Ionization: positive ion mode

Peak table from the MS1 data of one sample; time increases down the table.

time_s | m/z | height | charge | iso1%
25 | 177.055 | 3.8e1 | - | -
25 | 341.820 | 3.2e1 | - | -
25 | 297.082 | 7.1e1 | - | -
25 | 100.964 | 3.9e1 | - | -
26 | 388.851 | 3.0e1 | - | -
26 | 183.964 | 3.0e1 | - | -
27 | 384.839 | 5.9e1 | - | -
27 | 381.840 | 4.1e1 | - | -
27 | 159.968 | 3.2e1 | - | -
28 | 161.972 | 3.6e1 | - | -
28 | 178.992 | 3.5e1 | - | -
29 | 298.082 | 3.4e1 | - | -
29 | 489.755 | 3.2e1 | - | -
29 | 138.978 | 5.0e1 | - | -
29 | 386.839 | 3.9e1 | - | -
30 | 139.989 | 1.3e2 | - | -
30 | 146.958 | 3.2e1 | - | -
30 | 100.969 | 3.1e1 | - | -
30 | 341.813 | 3.0e1 | - | -
30 | 140.955 | 6.0e1 | - | -
31 | 297.084 | 7.4e1 | - | -
31 | 383.836 | 5.5e1 | - | -
31 | 385.837 | 4.8e1 | - | -
32 | 188.979 | 4.3e1 | - | -
32 | 379.843 | 3.5e1 | - | -
33 | 125.965 | 5.2e1 | - | -
33 | 161.968 | 3.8e1 | - | -
33 | 259.859 | 3.2e1 | - | -
34 | 185.989 | 4.7e1 | - | -
34 | 381.849 | 3.3e1 | - | -
36 | 343.817 | 3.5e1 | - | -
36 | 385.843 | 4.3e1 | - | -
37 | 297.082 | 7.6e1 | - | -
37 | 116.955 | 5.1e1 | - | -
37 | 223.064 | 3.9e1 | - | -
37 | 137.968 | 4.8e1 | - | -
37 | 142.962 | 4.8e1 | - | -
37 | 342.816 | 3.3e1 | - | -
38 | 117.962 | 9.4e1 | - | -
38 | 161.972 | 4.0e1 | - | -
38 | 126.964 | 2.9e1 | - | -
38 | 380.836 | 5.1e1 | - | -
38 | 339.819 | 3.5e1 | - | -
39 | 149.936 | 5.3e1 | - | -
39 | 381.841 | 4.3e1 | - | -
39 | 177.053 | 2.9e1 | - | -
40 | 297.087 | 6.4e1 | - | -
40 | 383.837 | 5.6e1 | - | -
41 | 230.889 | 6.7e1 | - | -
42 | 302.900 | 6.7e1 | - | -
42 | 286.920 | 4.0e1 | - | -
43 | 241.999 | 1.2e2 | - | -
43 | 413.869 | 5.0e1 | - | -
43 | 428.896 | 9.0e1 | - | -
43 | 540.878 | 6.9e1 | - | -
43 | 548.833 | 4.4e1 | - | -
43 | 100.026 | 4.2e1 | - | -
44 | 129.038 | 1.1e2 | - | -
44 | 314.916 | 1.0e2 | - | -
44 | 746.786 | 8.5e1 | - | -
44 | 418.881 | 8.0e1 | - | -
44 | 776.760 | 7.6e1 | - | -
44 | 760.777 | 7.4e1 | - | -
44 | 170.068 | 7.3e1 | - | -
44 | 800.771 | 7.1e1 | - | -
44 | 145.019 | 6.7e1 | - | -
44 | 244.011 | 6.1e1 | - | -
44 | 695.790 | 6.0e1 | - | -
44 | 152.038 | 5.6e1 | - | -
44 | 836.747 | 5.5e1 | - | -
44 | 899.734 | 5.5e1 | - | -
44 | 798.756 | 5.4e1 | - | -
44 | 795.755 | 5.4e1 | - | -
44 | 468.873 | 5.3e1 | - | -
44 | 850.739 | 5.2e1 | - | -
44 | 576.827 | 1.3e2 | - | -
44 | 130.968 | 1.1e2 | - | -
44 | 530.859 | 1.0e2 | - | -
44 | 818.764 | 1.0e2 | - | -
44 | 348.870 | 9.4e1 | - | -
44 | 804.758 | 8.5e1 | 1 | 77
44 | 834.751 | 8.3e1 | - | -
44 | 202.933 | 8.3e1 | - | -
44 | 711.782 | 8.2e1 | - | -
44 | 790.766 | 7.9e1 | - | -
44 | 675.798 | 7.6e1 | - | -
44 | 126.994 | 7.5e1 | - | -
44 | 738.776 | 7.5e1 | - | -
44 | 826.750 | 7.4e1 | - | -
44 | 402.895 | 7.4e1 | - | -
44 | 712.782 | 7.2e1 | - | -
44 | 761.768 | 7.1e1 | - | -
44 | 694.789 | 7.1e1 | - | -
44 | 482.849 | 6.9e1 | - | -
44 | 745.785 | 6.6e1 | - | -
44 | 727.775 | 6.6e1 | - | -
44 | 512.879 | 6.2e1 | - | -
44 | 516.848 | 5.7e1 | - | -
44 | 877.743 | 5.7e1 | - | -
44 | 779.764 | 5.5e1 | - | -
44 | 852.742 | 5.5e1 | - | -
44 | 856.736 | 5.4e1 | - | -
44 | 885.731 | 5.4e1 | - | -
44 | 514.883 | 5.4e1 | - | -
44 | 232.928 | 5.3e1 | - | -
44 | 883.730 | 5.2e1 | - | -
44 | 858.749 | 5.2e1 | - | -
44 | 332.892 | 5.1e1 | - | -
44 | 942.716 | 4.8e1 | - | -
44 | 797.760 | 4.8e1 | - | -
44 | 933.719 | 4.7e1 | - | -
44 | 617.818 | 4.6e1 | - | -
44 | 743.775 | 4.5e1 | - | -
45 | 642.842 | 1.2e2 | 1 | 63
45 | 560.833 | 1.2e2 | - | -
45 | 215.923 | 1.2e2 | - | -
45 | 689.801 | 1.1e2 | - | -
45 | 243.014 | 1.1e2 | - | -
45 | 415.877 | 1.0e2 | - | -
45 | 632.804 | 9.7e1 | 1 | 65
45 | 313.921 | 9.6e1 | - | -
45 | 529.863 | 9.1e1 | - | -
45 | 734.760 | 8.8e1 | - | -
45 | 382.927 | 8.4e1 | - | -
45 | 427.900 | 8.0e1 | - | -
45 | 754.770 | 8.0e1 | - | -
45 | 597.810 | 7.9e1 | - | -
45 | 784.761 | 7.3e1 | - | -
45 | 820.756 | 7.3e1 | - | -
45 | 542.865 | 7.2e1 | - | -
45 | 810.759 | 7.0e1 | - | -
45 | 783.754 | 6.9e1 | - | -
45 | 384.928 | 6.6e1 | - | -
45 | 777.763 | 6.3e1 | - | -
45 | 631.804 | 6.3e1 | - | -
45 | 733.765 | 6.3e1 | - | -
45 | 906.726 | 6.1e1 | - | -
45 | 731.781 | 6.1e1 | - | -
45 | 828.746 | 6.1e1 | - | -
45 | 811.765 | 5.9e1 | - | -
45 | 698.796 | 5.8e1 | - | -
45 | 723.783 | 5.6e1 | - | -
45 | 764.767 | 5.4e1 | - | -
45 | 845.736 | 5.3e1 | - | -
45 | 515.855 | 5.2e1 | - | -
45 | 813.755 | 5.1e1 | - | -
45 | 129.982 | 5.0e1 | - | -
45 | 991.710 | 4.9e1 | - | -
45 | 700.783 | 4.9e1 | - | -
45 | 924.718 | 4.7e1 | - | -
45 | 655.296 | 4.7e1 | - | -
45 | 925.729 | 4.6e1 | - | -
45 | 990.712 | 4.2e1 | - | -
45 | 661.794 | 8.9e1 | - | -
45 | 848.739 | 8.8e1 | 1 | 58
45 | 788.772 | 8.3e1 | - | -
45 | 676.797 | 8.2e1 | - | -
45 | 531.837 | 7.7e1 | - | -
45 | 753.772 | 7.0e1 | - | -
45 | 696.782 | 6.7e1 | - | -
45 | 769.770 | 6.3e1 | - | -
45 | 640.802 | 6.2e1 | - | -
45 | 891.731 | 6.0e1 | 1 | 90
45 | 862.731 | 5.9e1 | - | -
45 | 884.727 | 5.8e1 | - | -
45 | 829.742 | 5.8e1 | - | -
45 | 715.781 | 5.6e1 | - | -
45 | 875.735 | 5.5e1 | - | -
45 | 955.716 | 5.2e1 | - | -
45 | 698.291 | 4.2e1 | - | -
47 | 602.767 | 1.3e2 | - | -
47 | 252.882 | 1.1e2 | - | -
47 | 928.593 | 9.4e1 | - | -
48 | 746.645 | 1.2e2 | - | -
48 | 1022.551 | 1.2e2 | - | -
48 | 337.848 | 1.1e2 | - | -
48 | 926.589 | 1.1e2 | - | -
48 | 998.550 | 9.8e1 | - | -
48 | 856.636 | 8.2e1 | - | -
48 | 1154.497 | 8.1e1 | - | -
48 | 1218.468 | 8.0e1 | - | -
48 | 1376.389 | 7.5e1 | - | -
48 | 1422.379 | 6.9e1 | - | -
48 | 1386.403 | 6.7e1 | - | -
48 | 1125.504 | 6.1e1 | - | -
48 | 830.612 | 1.2e2 | - | -
48 | 1054.529 | 1.1e2 | - | -
48 | 1214.465 | 1.1e2 | - | -
48 | 1374.393 | 9.9e1 | - | -
48 | 1152.490 | 9.8e1 | - | -
48 | 1212.451 | 9.5e1 | - | -
48 | 950.579 | 8.4e1 | - | -
48 | 1196.472 | 7.9e1 | - | -
48 | 1256.453 | 7.8e1 | - | -
48 | 1313.431 | 7.7e1 | - | -
48 | 1332.411 | 7.0e1 | - | -
48 | 1382.397 | 7.0e1 | - | -
48 | 1283.438 | 6.2e1 | - | -
49 | 208.973 | 1.2e2 | - | -
49 | 1073.526 | 7.2e1 | - | -
